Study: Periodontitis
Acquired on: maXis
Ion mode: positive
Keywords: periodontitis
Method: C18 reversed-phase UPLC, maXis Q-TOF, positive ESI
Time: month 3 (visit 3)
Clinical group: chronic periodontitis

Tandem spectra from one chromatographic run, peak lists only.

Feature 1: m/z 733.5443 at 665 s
w, <4%:
204.9682 / 308.9269 / 301.2113
m, 4-15%:
393.2906 / 392.2845 / 391.2795 / 300.8841 / 234.1287
vs, >50%:
733.5421

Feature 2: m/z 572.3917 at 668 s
m, 4-15%:
248.1287 / 288.1228 / 371.1686 / 267.1461
s, 15-50%:
400.2479 / 460.2616 / 266.1402 / 513.3707 / 202.1231
vs, >50%:
572.3933

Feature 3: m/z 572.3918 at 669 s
m, 4-15%:
266.1385 / 288.1176 / 220.1323 / 175.1141
s, 15-50%:
248.1271 / 202.1215 / 460.2631 / 512.3646 / 400.2451
vs, >50%:
572.3926

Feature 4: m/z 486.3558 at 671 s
w, <4%:
280.9124
m, 4-15%:
240.9161 / 263.1133 / 375.2429 / 478.9048 / 173.9098 / 137.0679 / 443.2739
s, 15-50%:
374.2325
vs, >50%:
486.3559

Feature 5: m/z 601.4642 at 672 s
w, <4%:
598.4076 / 598.8881 / 300.8832 / 599.5208
m, 4-15%:
599.4062
vs, >50%:
601.4620

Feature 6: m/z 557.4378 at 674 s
w, <4%:
222.9005
m, 4-15%:
555.4113 / 554.8792 / 554.3784 / 240.9223 / 266.9682 / 308.9117 / 466.8393 / 448.8152
vs, >50%:
557.4380

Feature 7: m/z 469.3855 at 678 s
w, <4%:
116.0505 / 457.2301 / 286.0266 / 467.3108 / 466.3137 / 129.9867
m, 4-15%:
172.1144 / 128.1402 / 265.9664
vs, >50%:
469.3853

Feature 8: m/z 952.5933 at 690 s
m, 4-15%:
906.5925 / 887.6362 / 886.6041 / 907.5848 / 726.5239 / 482.8437 / 766.6415
s, 15-50%:
885.6099 / 952.5934
vs, >50%:
884.6086

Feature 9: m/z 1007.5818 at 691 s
m, 4-15%:
942.6117 / 884.5972 / 938.5763 / 873.5500 / 1004.2596 / 591.3851
s, 15-50%:
1007.5818 / 941.5955
vs, >50%:
940.5987 / 939.5999

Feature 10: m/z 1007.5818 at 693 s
m, 4-15%:
884.5989 / 593.4053 / 942.6125 / 939.8585 / 743.2339 / 623.4343
s, 15-50%:
941.6026 / 1007.5882
vs, >50%:
939.5979 / 940.5981

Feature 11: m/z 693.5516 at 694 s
s, 15-50%:
251.0916 / 553.5356 / 693.5508 / 550.5175 / 326.3085 / 691.5348 / 205.0885 / 551.5203
vs, >50%:
552.5350 / 691.4420

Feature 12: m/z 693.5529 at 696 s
s, 15-50%:
550.5198 / 693.5498 / 251.0890 / 691.4437 / 553.5369 / 326.3067 / 551.5222 / 269.1080 / 534.5261
vs, >50%:
552.5335

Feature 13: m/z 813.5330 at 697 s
w, <4%:
226.9473 / 679.7274 / 680.4099 / 557.2933 / 399.1971 / 811.5027
m, 4-15%:
413.2666
vs, >50%:
813.5317

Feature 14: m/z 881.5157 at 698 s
m, 4-15%:
557.2975 / 836.5040 / 453.9032 / 453.3484 / 619.2153 / 695.9845 / 816.5509 / 347.0828
vs, >50%:
813.5317 / 814.5358

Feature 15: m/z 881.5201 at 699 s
m, 4-15%:
226.9669 / 745.0162 / 835.5778 / 642.4916
s, 15-50%:
814.5359 / 815.5482 / 836.5092
vs, >50%:
813.5344

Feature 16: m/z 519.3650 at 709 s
w, <4%:
340.8583
m, 4-15%:
517.4660 / 381.3009 / 517.3817 / 280.9232 / 390.8572 / 137.1403 / 482.2971
vs, >50%:
519.3623

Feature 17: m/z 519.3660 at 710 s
w, <4%:
323.8646 / 444.8020 / 517.2542 / 326.8311 / 408.2540 / 517.4666
m, 4-15%:
407.2399 / 517.3685 / 295.1177
vs, >50%:
519.3642

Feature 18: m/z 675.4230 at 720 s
w, <4%:
226.9494 / 541.3519 / 184.0779 / 129.9896 / 119.0834 / 630.7948 / 199.0852 / 307.1752 / 473.8838
vs, >50%:
675.4225

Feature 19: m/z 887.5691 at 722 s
m, 4-15%:
659.3584 / 660.3657 / 885.6385 / 725.5080 / 226.9549 / 685.4636 / 632.3329 / 203.0527
s, 15-50%:
631.3362
vs, >50%:
887.5687

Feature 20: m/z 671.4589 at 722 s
s, 15-50%:
641.4549
vs, >50%:
669.5132 / 669.4600 / 265.9565 / 671.4655 / 399.2194 / 226.9510 / 158.9701 / 490.8199

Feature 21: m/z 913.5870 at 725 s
m, 4-15%:
685.3748 / 910.6422 / 686.3946 / 632.3273 / 909.6479 / 751.5709 / 469.3374 / 722.5627
s, 15-50%:
631.3329
vs, >50%:
913.5878

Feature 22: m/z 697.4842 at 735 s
m, 4-15%:
430.9132 / 442.2536 / 694.5482 / 264.2692 / 505.7715 / 552.5298 / 326.3026
s, 15-50%:
469.2732 / 553.5331
vs, >50%:
697.4838

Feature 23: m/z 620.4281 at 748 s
m, 4-15%:
618.4122 / 158.9636 / 618.4719 / 330.8952 / 334.2442 / 266.8805 / 557.4547 / 617.4644 / 617.5126
vs, >50%:
620.4263

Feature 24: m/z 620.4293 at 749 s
w, <4%:
617.4371 / 226.9554 / 240.9247 / 618.4102 / 395.2938 / 509.4003 / 124.0084 / 363.2772
m, 4-15%:
334.2404
vs, >50%:
620.4304

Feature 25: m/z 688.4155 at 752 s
m, 4-15%:
686.4504 / 226.9530 / 550.5176 / 685.4500 / 308.2924
s, 15-50%:
621.4310 / 552.5363 / 688.4151 / 622.4277
vs, >50%:
620.4291

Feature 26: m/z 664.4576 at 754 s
m, 4-15%:
396.2076 / 438.2232 / 421.2713 / 622.4180 / 576.4566 / 661.5098 / 449.9538 / 621.4407 / 662.4524
vs, >50%:
664.4536

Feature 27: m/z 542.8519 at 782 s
s, 15-50%:
498.9904 / 480.4823 / 508.0020 / 519.0056 / 508.5046 / 489.4800 / 480.9823 / 433.9519
vs, >50%:
498.4945 / 507.4962

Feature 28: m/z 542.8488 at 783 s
m, 4-15%:
428.8493
s, 15-50%:
480.4806 / 498.9956 / 464.8804 / 489.4915 / 508.0017 / 451.4939 / 509.9962
vs, >50%:
498.4947 / 507.4943

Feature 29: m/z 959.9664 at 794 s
w, <4%:
940.9634 / 755.4808 / 950.5312 / 765.6270 / 735.6581
vs, >50%:
959.9653

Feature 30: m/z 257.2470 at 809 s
s, 15-50%:
216.9388 / 158.9282 / 236.9438 / 257.2483 / 200.9257 / 252.9491 / 212.9222 / 254.9554 / 199.9284
vs, >50%:
234.9508
